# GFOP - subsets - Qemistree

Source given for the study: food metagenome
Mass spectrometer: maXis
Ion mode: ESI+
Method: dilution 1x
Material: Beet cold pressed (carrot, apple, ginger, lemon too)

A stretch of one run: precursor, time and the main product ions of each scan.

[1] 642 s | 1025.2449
89.0604|5%
133.0853|9%
151.1479|2%
166.0898|3%
177.1127|7%
188.1027|2%
195.1228|2%
210.1168|2%
239.1483|3%
245.2275|7%
263.2379|12%
264.2371|2%
283.1746|3%
289.2520|3%
307.2638|100%
308.2659|18%
309.2781|8%
592.3820|4%
877.5001|8%
878.5095|3%
921.5242|3%
1025.2430|34%

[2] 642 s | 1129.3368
133.0864|5%
177.1134|3%
195.1210|2%
245.2257|7%
263.2367|15%
264.2410|3%
281.2498|3%
307.2636|100%
308.2669|23%
309.2755|6%
351.2913|3%
679.4670|4%
679.9717|4%
1046.7518|3%
1047.2504|3%
1047.7478|3%
1051.6794|13%
1052.6753|7%
1053.6814|2%
1095.6997|3%
1127.7607|2%
1129.3326|42%

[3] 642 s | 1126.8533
119.0857|2%
123.1164|2%
133.0864|6%
177.1130|4%
189.1655|2%
195.1233|2%
239.1445|3%
245.2271|7%
263.2357|15%
264.2412|3%
281.2491|3%
307.2631|100%
308.2659|18%
309.2717|5%
341.2324|2%
679.4646|2%
679.9643|3%
1046.7582|2%
1051.6738|11%
1052.6796|7%
1053.6938|2%
1095.7159|2%

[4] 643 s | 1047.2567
89.0608|5%
133.0862|10%
144.0784|5%
166.0890|5%
177.1127|4%
188.1044|3%
245.2269|7%
263.2359|16%
264.2417|4%
307.2633|100%
308.2657|21%
309.2720|5%
614.3973|6%
614.8947|5%
701.3906|4%
921.5273|18%
922.5291|9%
965.5502|5%
1043.7202|4%
1044.0510|5%
1044.3964|5%
1047.2535|61%

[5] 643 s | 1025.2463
89.0596|5%
95.0857|4%
123.1155|3%
133.0875|10%
166.0889|3%
177.1129|7%
188.1027|2%
210.1178|2%
245.2272|8%
263.2374|14%
264.2410|3%
289.2503|2%
307.2639|100%
308.2665|22%
309.2757|7%
592.3813|3%
592.8827|2%
877.4963|11%
878.4991|7%
921.5202|5%
922.5233|2%
1025.2404|33%

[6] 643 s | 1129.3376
95.0860|2%
133.0863|5%
165.1622|2%
177.1138|3%
245.2268|6%
263.2368|13%
264.2389|4%
281.2491|3%
307.2628|100%
308.2674|22%
309.2767|8%
351.2883|3%
363.2443|3%
679.4734|3%
679.9690|4%
1047.2576|3%
1047.7456|3%
1051.6768|13%
1052.6783|7%
1053.6844|3%
1095.6929|2%
1129.3313|49%

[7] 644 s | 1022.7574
89.0598|3%
133.0874|10%
177.1119|6%
239.1514|3%
245.2267|10%
263.2380|15%
264.2393|3%
307.2640|100%
308.2670|20%
309.2746|6%
351.2917|3%
592.3839|3%
877.4980|9%
878.4986|4%
1018.7643|4%
1019.2674|6%
1019.7095|7%
1019.7650|5%
1020.0466|7%
1020.3749|9%
1020.7112|7%
1021.0441|5%

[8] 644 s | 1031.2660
89.0612|5%
133.0861|12%
144.0787|3%
151.1095|3%
177.1124|6%
195.1225|3%
245.2265|6%
263.2382|12%
264.2387|5%
281.2469|3%
307.2633|100%
308.2670|23%
309.2774|7%
614.3988|4%
614.8886|3%
921.5241|9%
922.5330|4%
1028.3713|4%
1028.7050|6%
1029.0417|4%
1029.3805|7%
1029.7119|3%

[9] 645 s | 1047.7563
89.0604|4%
133.0866|8%
144.0777|6%
166.0895|5%
177.1125|4%
188.1034|3%
245.2257|7%
263.2369|14%
264.2404|3%
307.2632|100%
308.2661|22%
309.2764|4%
614.3916|6%
614.8917|4%
745.4198|3%
921.5238|15%
922.5281|8%
965.5528|4%
1043.7222|4%
1044.3857|3%
1044.7168|3%
1047.7566|41%

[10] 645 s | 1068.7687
89.0599|4%
133.0866|13%
144.0771|5%
166.0898|5%
177.1119|5%
179.1784|3%
188.1022|3%
232.1306|3%
245.2277|6%
263.2372|15%
307.2628|100%
308.2674|26%
309.2770|5%
311.2961|3%
351.2864|3%
636.4066|8%
636.9090|3%
965.5498|11%
966.5546|5%
1064.7357|3%
1065.0621|3%
1068.7672|35%

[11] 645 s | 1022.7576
89.0603|4%
133.0853|9%
177.1130|7%
239.1510|3%
245.2256|8%
263.2361|12%
264.2413|3%
307.2626|100%
308.2676|23%
309.2752|6%
592.3776|4%
592.8833|3%
877.5005|10%
921.5229|3%
1018.7650|3%
1019.2704|5%
1019.7072|3%
1019.7635|4%
1020.0316|7%
1020.3712|7%
1020.7042|7%
1021.0355|5%

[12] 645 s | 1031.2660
89.0618|4%
133.0853|13%
163.1472|2%
177.1112|5%
188.1047|4%
195.1225|2%
245.2256|8%
263.2364|15%
281.2502|3%
307.2627|100%
308.2676|22%
309.2756|6%
351.2893|2%
614.3885|3%
614.8964|3%
921.5228|7%
922.5314|3%
1028.3738|4%
1028.7072|5%
1029.0447|5%
1029.3710|5%
1029.7192|4%

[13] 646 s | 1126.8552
89.0597|3%
111.1176|2%
133.0859|5%
151.1141|3%
161.1327|2%
177.1110|3%
195.1229|2%
245.2236|6%
263.2378|17%
264.2388|3%
289.2547|2%
307.2629|100%
308.2655|18%
309.2740|6%
351.2880|3%
363.2469|2%
679.4730|4%
679.9673|3%
1046.7286|4%
1047.2517|3%
1051.6733|14%
1052.6813|6%

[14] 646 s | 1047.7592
133.0856|9%
144.0773|5%
166.0902|6%
177.1127|3%
188.1038|4%
245.2261|9%
263.2362|12%
307.2631|100%
308.2668|24%
309.2729|6%
614.3919|7%
614.8948|4%
657.3684|3%
745.4222|4%
921.5247|16%
922.5287|8%
923.5329|3%
965.5530|4%
1043.7256|3%
1044.0594|4%
1044.3954|4%
1047.7571|47%

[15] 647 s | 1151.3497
89.0607|4%
133.0866|10%
163.1465|3%
177.1117|7%
195.1216|9%
239.1488|6%
245.2268|10%
263.2369|22%
264.2435|3%
283.1743|4%
305.2502|3%
307.2630|100%
308.2657|24%
309.2754|6%
325.2741|4%
327.2009|3%
351.2942|3%
963.6288|3%
1051.6849|7%
1052.6738|3%
1068.7720|3%
1151.3438|73%

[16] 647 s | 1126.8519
109.1023|2%
123.1173|2%
133.0857|5%
177.1098|3%
189.1640|2%
245.2261|9%
263.2373|18%
264.2418|3%
281.2453|2%
289.2542|2%
307.2630|100%
308.2660|25%
309.2734|5%
351.2873|2%
679.4694|3%
875.5751|2%
1046.7476|2%
1051.6782|13%
1052.6815|7%
1053.6786|3%
1095.7023|2%
1123.4357|2%

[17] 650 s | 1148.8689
89.0614|3%
133.0868|9%
177.1113|4%
195.1221|7%
239.1482|7%
245.2278|11%
246.2289|2%
263.2389|19%
264.2430|5%
283.1742|4%
289.2513|3%
307.2633|100%
308.2655|17%
309.2723|6%
325.2708|4%
333.2783|3%
351.2881|4%
875.5739|3%
919.5981|4%
1051.6749|5%
1052.6886|3%
1146.7808|3%

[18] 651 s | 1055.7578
89.0602|3%
95.0873|3%
133.0855|11%
166.0907|3%
177.1115|6%
188.1043|2%
195.1233|3%
239.1514|3%
245.2263|7%
263.2367|15%
283.1760|3%
307.2627|100%
308.2667|21%
309.2748|7%
311.2968|2%
333.2761|2%
351.2880|2%
636.4081|3%
921.5258|3%
965.5551|7%
966.5554|4%
1055.7549|23%

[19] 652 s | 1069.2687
89.0613|4%
133.0865|9%
166.0887|5%
177.1117|6%
188.1041|5%
210.1170|4%
232.1296|4%
245.2260|10%
263.2363|14%
264.2413|4%
307.2631|100%
308.2664|24%
309.2752|5%
311.2954|4%
351.2935|3%
636.4039|9%
636.9089|6%
965.5518|13%
966.5606|6%
1066.2819|3%
1066.7883|4%
1069.2662|48%

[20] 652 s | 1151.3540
89.0597|4%
133.0848|9%
151.0975|3%
177.1120|6%
179.1801|3%
195.1230|6%
239.1480|6%
245.2265|10%
263.2378|19%
264.2396|4%
281.2480|3%
283.1788|4%
307.2628|100%
308.2654|22%
309.2761|6%
325.2735|3%
919.5997|4%
963.6216|3%
1051.6719|6%
1052.6851|4%
1149.8169|3%
1151.3452|60%

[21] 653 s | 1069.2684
89.0599|4%
123.1184|3%
133.0865|10%
144.0776|4%
166.0883|5%
177.1130|5%
188.1027|4%
245.2238|7%
263.2365|14%
264.2408|5%
281.2476|3%
307.2633|100%
308.2667|24%
309.2747|8%
636.4077|6%
636.9069|4%
833.4760|3%
965.5527|14%
966.5535|6%
1066.2886|3%
1066.7872|3%
1069.2662|49%

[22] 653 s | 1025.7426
89.0609|3%
95.0865|3%
123.1174|3%
133.0848|11%
144.0761|4%
177.1109|5%
188.1030|3%
245.2251|9%
263.2375|14%
281.2479|2%
289.2529|2%
307.2633|100%
308.2670|23%
309.2751|7%
351.2895|2%
592.3801|6%
592.8801|3%
701.3968|3%
877.4995|13%
878.4972|5%
921.5259|7%
1025.7437|36%

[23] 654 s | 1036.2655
89.0599|3%
133.0861|9%
166.0905|3%
177.1110|6%
195.1230|2%
221.1402|2%
239.1500|3%
245.2254|6%
263.2370|10%
264.2395|2%
283.1749|2%
307.2628|100%
308.2653|22%
309.2756|8%
351.2891|2%
921.5262|6%
922.5272|4%
1033.2343|3%
1033.7423|36%
1034.2465|45%
1034.3741|4%
1034.7445|31%

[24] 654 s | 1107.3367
89.0575|3%
133.0879|10%
147.1181|2%
149.1340|2%
151.1094|2%
177.1117|5%
195.1217|3%
239.1497|3%
245.2249|5%
263.2383|17%
264.2425|4%
283.1783|3%
307.2632|100%
308.2670|26%
309.2736|6%
333.2797|3%
351.2905|5%
395.3163|2%
1007.6484|2%
1049.3849|2%
1105.2917|3%
1105.8080|3%

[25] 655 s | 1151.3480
133.0867|9%
147.1172|3%
177.1110|6%
195.1233|8%
239.1515|8%
245.2264|9%
263.2379|22%
264.2424|3%
281.2451|3%
283.1776|3%
307.2630|100%
308.2665|23%
309.2751|9%
325.2726|3%
351.2885|3%
875.5745|3%
919.5895|3%
1051.6812|5%
1052.6759|4%
1095.7002|3%
1149.8412|3%
1151.3467|63%

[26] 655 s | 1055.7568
97.1036|2%
133.0856|10%
144.0780|3%
177.1128|5%
232.1303|2%
245.2267|6%
263.2367|10%
264.2396|2%
289.2508|2%
307.2629|100%
308.2661|20%
309.2756|5%
310.2803|2%
351.2883|3%
636.4068|2%
636.9086|2%
965.5528|5%
966.5576|4%
1053.2827|2%
1053.7412|2%
1053.7889|2%
1055.7609|19%

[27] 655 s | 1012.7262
89.0614|4%
95.0867|2%
109.1011|3%
133.0862|10%
147.1163|2%
177.1106|7%
195.1242|2%
239.1493|3%
245.2278|9%
263.2354|10%
264.2401|2%
289.2514|2%
307.2633|100%
308.2665|23%
309.2769|12%
310.2815|3%
592.3811|3%
877.4971|5%
878.5065|3%
1010.0320|2%
1010.3661|2%
1012.7333|15%

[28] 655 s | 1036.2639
89.0611|6%
133.0863|10%
177.1130|6%
195.1231|3%
239.1493|3%
245.2264|8%
263.2366|14%
289.2518|2%
307.2635|100%
308.2668|25%
309.2764|10%
351.2894|3%
921.5265|5%
922.5289|4%
923.5280|3%
1032.7504|3%
1033.2319|4%
1033.7434|37%
1034.2458|50%
1034.3804|6%
1034.7449|37%
1036.2513|2%

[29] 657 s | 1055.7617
89.0596|5%
111.1179|2%
133.0862|11%
144.0763|3%
177.1136|6%
221.1386|3%
239.1509|3%
245.2256|9%
246.2295|3%
263.2366|14%
264.2402|3%
281.2472|4%
289.2526|3%
307.2629|100%
308.2665|21%
309.2771|8%
636.4077|4%
636.8991|2%
965.5523|6%
966.5449|3%
1053.7690|3%
1055.7555|21%

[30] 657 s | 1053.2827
89.0612|5%
133.0863|12%
177.1132|6%
188.1040|2%
195.1218|3%
239.1526|3%
245.2267|8%
263.2372|12%
264.2394|3%
283.1752|2%
307.2632|100%
308.2671|22%
309.2773|4%
351.2887|3%
965.5520|7%
966.5486|3%
1049.2621|4%
1049.3885|5%
1049.7272|10%
1050.0557|6%
1050.3927|6%
1050.7448|3%

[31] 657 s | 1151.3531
95.0855|3%
133.0859|12%
177.1124|4%
195.1225|6%
239.1514|6%
245.2273|10%
246.2303|3%
263.2373|22%
264.2412|4%
281.2459|5%
283.1753|4%
307.2632|100%
308.2662|18%
309.2736|8%
351.2918|3%
363.2411|3%
919.5941|3%
920.5981|3%
1051.6819|7%
1052.6838|5%
1149.3663|4%
1151.3464|64%

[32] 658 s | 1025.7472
89.0608|3%
133.0853|7%
163.1481|3%
166.0919|3%
177.1120|5%
188.1046|3%
245.2264|8%
263.2372|13%
283.1752|2%
307.2634|100%
308.2655|22%
309.2778|6%
592.3827|3%
592.8826|4%
701.3926|2%
743.4927|3%
877.4982|13%
878.5042|5%
879.5034|2%
921.5208|5%
922.5285|3%
1025.7435|34%

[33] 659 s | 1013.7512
89.0610|3%
95.0869|2%
133.0869|10%
161.1324|2%
177.1133|4%
195.1228|4%
245.2258|6%
263.2379|10%
283.1723|3%
283.2592|2%
289.2510|2%
307.2634|100%
308.2665|21%
309.2778|13%
310.2819|3%
351.2903|2%
613.3403|2%
877.5009|4%
878.5082|2%
1010.7028|2%
1011.7334|18%
1012.2345|23%

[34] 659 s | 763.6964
89.0605|1%
133.0845|1%
164.0098|1%
184.0742|2%
263.2372|1%
307.2623|3%
308.2665|1%
483.3872|1%
493.4044|1%
497.4030|1%
599.5046|1%
621.4829|1%
745.6873|11%
746.6931|6%
747.6924|2%
763.6975|100%

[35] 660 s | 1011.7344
89.0593|4%
95.0853|2%
133.0856|12%
161.1331|2%
177.1114|4%
195.1217|2%
239.1499|2%
245.2275|6%
263.2358|11%
283.1765|2%
283.2655|2%
289.2548|3%
307.2638|100%
308.2669|22%
309.2774|19%
310.2849|2%
333.2817|2%
335.2979|2%
363.2474|2%
877.4986|6%
878.5078|3%
1011.7319|17%

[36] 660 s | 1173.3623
89.0598|3%
133.0871|9%
165.1254|3%
175.1503|3%
177.1158|4%
195.1208|5%
239.1469|4%
245.2270|8%
246.2321|2%
263.2361|15%
281.2461|3%
283.1761|3%
307.2635|100%
308.2661|19%
309.2781|7%
327.2027|2%
1051.6732|5%
1170.7896|4%
1170.8604|3%
1171.3597|3%
1171.8055|3%
1173.3635|46%

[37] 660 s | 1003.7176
89.0610|4%
121.1010|2%
133.0858|10%
163.1487|2%
166.0906|3%
177.1134|6%
195.1203|3%
245.2264|7%
263.2376|12%
283.2623|5%
289.2524|2%
307.2634|100%
308.2675|24%
309.2757|9%
833.4694|4%
877.4938|3%
999.7020|7%
1000.0289|11%
1000.3564|7%
1000.6945|8%
1001.7074|2%
1003.7284|15%

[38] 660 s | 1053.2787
89.0609|3%
133.0867|12%
149.1347|3%
177.1110|5%
195.1217|3%
239.1487|3%
245.2270|7%
263.2368|12%
307.2632|100%
308.2674|24%
309.2790|7%
341.2313|3%
351.2913|3%
636.4095|4%
965.5491|8%
966.5447|3%
1049.2655|5%
1049.3911|6%
1049.7327|10%
1050.0566|8%
1050.3893|4%
1050.7332|4%

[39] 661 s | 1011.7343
89.0609|5%
95.0857|2%
97.1023|2%
133.0869|10%
137.1321|3%
147.1172|2%
177.1120|5%
195.1188|3%
239.1494|4%
245.2259|8%
263.2365|11%
264.2401|3%
281.2486|2%
283.1749|2%
289.2542|2%
307.2635|100%
308.2668|21%
309.2771|13%
310.2833|3%
877.5024|9%
878.5053|3%
1011.7288|19%

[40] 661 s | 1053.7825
89.0602|3%
97.1016|2%
133.0854|9%
144.0768|2%
151.0955|2%
177.1116|4%
188.1028|2%
239.1458|3%
245.2272|7%
263.2376|13%
283.1771|3%
307.2631|100%
308.2662|21%
309.2750|6%
333.2761|2%
636.4047|2%
965.5502|9%
966.5607|3%
1049.7267|8%
1050.0541|7%
1050.3853|4%
1050.7191|4%

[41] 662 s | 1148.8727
89.0605|4%
133.0853|12%
177.1128|5%
179.1435|4%
195.1240|6%
239.1498|8%
245.2258|10%
263.2361|22%
264.2390|4%
281.2469|2%
283.1757|4%
283.2652|3%
289.2519|3%
307.2631|100%
308.2658|18%
309.2691|4%
351.2866|3%
875.5597|2%
919.6049|3%
963.6302|2%
1051.6726|5%
1052.6786|4%

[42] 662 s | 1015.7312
89.0614|3%
133.0870|12%
163.1477|3%
177.1134|5%
195.1228|3%
239.1452|3%
245.2254|6%
263.2373|14%
264.2413|4%
283.1771|2%
307.2634|100%
308.2658|22%
309.2769|12%
310.2840|3%
877.4974|5%
1011.7267|10%
1012.2354|21%
1012.7364|18%
1013.2372|9%
1013.6983|6%
1014.0306|6%
1015.7351|18%

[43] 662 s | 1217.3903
89.0601|3%
95.0858|3%
125.1333|3%
133.0860|10%
177.1135|3%
179.1444|3%
239.1533|6%
245.2242|11%
263.2368|17%
264.2420|4%
281.2439|5%
283.1763|4%
307.2635|100%
308.2672|24%
309.2769|6%
351.2888|3%
439.3387|3%
1214.4147|3%
1214.9032|5%
1215.4054|4%
1215.8729|3%
1217.3813|68%

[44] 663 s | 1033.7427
89.0614|5%
133.0861|12%
144.0777|2%
166.0906|3%
177.1123|4%
210.1145|3%
245.2257|9%
263.2370|14%
264.2408|2%
307.2630|100%
308.2657|21%
309.2733|6%
341.2300|3%
614.3994|5%
614.8954|3%
701.4003|2%
745.4155|2%
921.5229|13%
922.5278|6%
1029.7191|4%
1030.0520|4%
1033.7460|37%

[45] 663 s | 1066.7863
89.0614|3%
133.0861|12%
166.0896|6%
177.1127|6%
245.2263|8%
263.2384|14%
307.2635|100%
308.2673|20%
309.2764|5%
636.4103|4%
636.9051|4%
965.5531|11%
966.5570|3%
1062.7900|6%
1063.2924|11%
1063.7334|6%
1063.7937|8%
1064.0654|8%
1064.2833|4%
1064.4009|9%
1064.7388|8%
1065.0704|5%

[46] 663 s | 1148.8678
89.0604|3%
133.0865|13%
177.1119|4%
179.1398|3%
179.1786|3%
195.1218|8%
239.1483|7%
245.2273|11%
263.2375|22%
264.2410|3%
281.2526|3%
283.1732|4%
289.2532|3%
307.2636|100%
308.2671|25%
309.2731|6%
325.2716|3%
333.2768|3%
875.5717|4%
1051.6777|6%
1052.6792|4%
1146.7771|3%

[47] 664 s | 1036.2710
89.0602|2%
95.0863|2%
133.0861|11%
144.0773|2%
166.0899|3%
177.1122|6%
239.1447|3%
245.2247|7%
263.2362|13%
264.2399|3%
283.1748|3%
307.2631|100%
308.2668|22%
309.2775|9%
921.5236|6%
922.5306|3%
1032.7334|3%
1033.2271|3%
1033.7426|50%
1034.2452|57%
1034.3762|7%
1034.7440|44%

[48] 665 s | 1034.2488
89.0591|3%
133.0855|10%
144.0770|5%
177.1119|5%
188.1025|4%
193.1587|2%
232.1316|2%
245.2268|7%
263.2365|14%
264.2395|3%
281.2501|3%
307.2627|100%
308.2654|20%
309.2753|5%
614.3953|6%
614.8986|5%
701.3940|2%
921.5260|13%
922.5284|5%
923.5311|3%
1032.7300|4%
1034.2455|52%

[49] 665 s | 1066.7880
133.0858|13%
144.0775|4%
166.0896|5%
177.1134|7%
245.2254|8%
263.2370|14%
307.2629|100%
308.2668|23%
309.2755|6%
636.4100|7%
636.9119|4%
965.5537|12%
966.5564|5%
1062.7921|5%
1063.2892|11%
1063.7343|8%
1063.8003|7%
1064.0659|9%
1064.2999|4%
1064.3962|10%
1064.7374|9%
1065.0686|4%

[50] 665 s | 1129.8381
89.0604|2%
133.0866|6%
245.2263|7%
246.2308|2%
263.2366|13%
264.2411|4%
281.2482|4%
307.2633|100%
308.2658|24%
309.2735|6%
351.2903|3%
363.2472|2%
679.4682|4%
679.9714|4%
1051.6757|16%
1052.6791|10%
1053.6764|2%
1095.6996|4%
1096.7109|2%
1127.1041|3%
1127.8036|3%
1129.8341|55%

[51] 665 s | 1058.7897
89.0605|3%
121.1030|2%
133.0865|12%
147.1164|2%
177.1119|6%
195.1237|4%
239.1485|3%
245.2280|5%
263.2387|12%
264.2390|3%
283.1742|3%
307.2630|100%
308.2667|21%
309.2756|5%
311.2980|2%
351.2920|4%
1054.7490|3%
1055.2429|7%
1055.7572|27%
1056.2589|34%
1056.7571|23%
1057.2601|10%

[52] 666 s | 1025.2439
89.0598|3%
133.0853|9%
163.1492|3%
177.1117|6%
188.1023|3%
239.1502|3%
245.2259|10%
263.2371|12%
264.2409|3%
281.2502|3%
307.2633|100%
308.2663|23%
309.2755|6%
351.2884|3%
592.3801|6%
592.8821|5%
877.4973|16%
878.4996|9%
921.5287|7%
922.5252|3%
1023.7397|3%
1025.2416|75%

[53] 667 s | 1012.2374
89.0608|4%
133.0858|10%
147.1162|3%
161.1321|3%
163.1483|3%
165.1662|3%
177.1115|5%
239.1485|3%
245.2271|6%
263.2357|12%
283.1747|3%
307.2633|100%
308.2665|21%
309.2783|15%
310.2827|3%
351.2941|3%
592.3810|3%
592.8781|3%
877.5015|11%
878.4978|6%
1010.6940|3%
1012.2358|32%

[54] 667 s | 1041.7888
89.0618|4%
133.0860|7%
166.0899|4%
177.1122|5%
188.1024|4%
245.2273|7%
263.2367|15%
264.2398|3%
281.2473|3%
307.2632|100%
308.2668|20%
309.2769|5%
611.9112|3%
614.3945|9%
614.8983|4%
921.5266|17%
922.5269|7%
1037.7488|3%
1038.2532|6%
1038.7455|6%
1039.2555|6%
1041.7771|4%

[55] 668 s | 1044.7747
89.0613|3%
133.0858|10%
144.0768|4%
166.0903|5%
177.1126|4%
188.1033|4%
210.1147|4%
245.2274|8%
263.2369|13%
264.2392|4%
281.2450|3%
307.2632|100%
308.2666|20%
309.2757|6%
614.3950|7%
614.8962|4%
921.5275|18%
922.5347|8%
923.5328|3%
965.5452|3%
1041.2799|5%
1041.7783|5%

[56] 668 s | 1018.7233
89.0594|3%
133.0866|11%
137.1335|3%
175.1489|3%
177.1126|5%
245.2253|7%
263.2382|15%
307.2635|100%
308.2662|20%
309.2766|6%
351.2894|3%
592.3859|4%
592.8826|4%
877.4976|12%
878.4997|4%
921.5272|4%
1014.7070|7%
1015.0392|7%
1015.3740|5%
1015.7284|18%
1016.2365|20%
1016.7408|15%

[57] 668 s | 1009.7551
89.0599|4%
123.1171|3%
133.0854|12%
135.1176|3%
177.1121|4%
221.1391|2%
245.2265|8%
263.2373|12%
281.2484|3%
283.1763|3%
307.2632|100%
308.2674|20%
309.2781|17%
310.2861|4%
592.3824|3%
877.4998|11%
878.5018|4%
1005.6991|8%
1006.0273|10%
1006.3659|5%
1006.7008|6%
1007.0325|3%

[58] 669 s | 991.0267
89.0605|5%
95.0872|4%
133.0869|12%
147.1213|2%
149.1343|2%
177.1102|4%
195.1266|3%
239.1496|3%
245.2263|8%
263.2374|13%
281.2469|3%
283.2643|5%
289.2507|3%
307.2629|100%
308.2666|24%
309.2780|12%
328.2239|2%
351.2883|3%
772.9636|3%
833.4670|3%
934.5928|3%
991.0228|16%

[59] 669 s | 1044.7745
89.0601|4%
133.0856|10%
144.0770|4%
166.0894|4%
177.1123|7%
188.1028|4%
245.2267|8%
263.2362|15%
264.2404|4%
281.2495|4%
307.2635|100%
308.2672|20%
309.2767|6%
614.3939|8%
614.8914|5%
625.3835|4%
921.5242|20%
922.5261|7%
965.5566|3%
1041.2828|5%
1041.7852|4%
1043.0464|3%

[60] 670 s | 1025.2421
89.0619|4%
133.0869|7%
144.0761|4%
163.1476|3%
166.0916|3%
177.1107|5%
179.1404|3%
188.1035|5%
210.1153|3%
245.2274|8%
263.2369|16%
289.2534|3%
307.2632|100%
308.2664|21%
309.2784|7%
592.3816|8%
592.8834|6%
593.3890|4%
877.4978|18%
878.5029|7%
921.5246|4%
1025.2412|81%
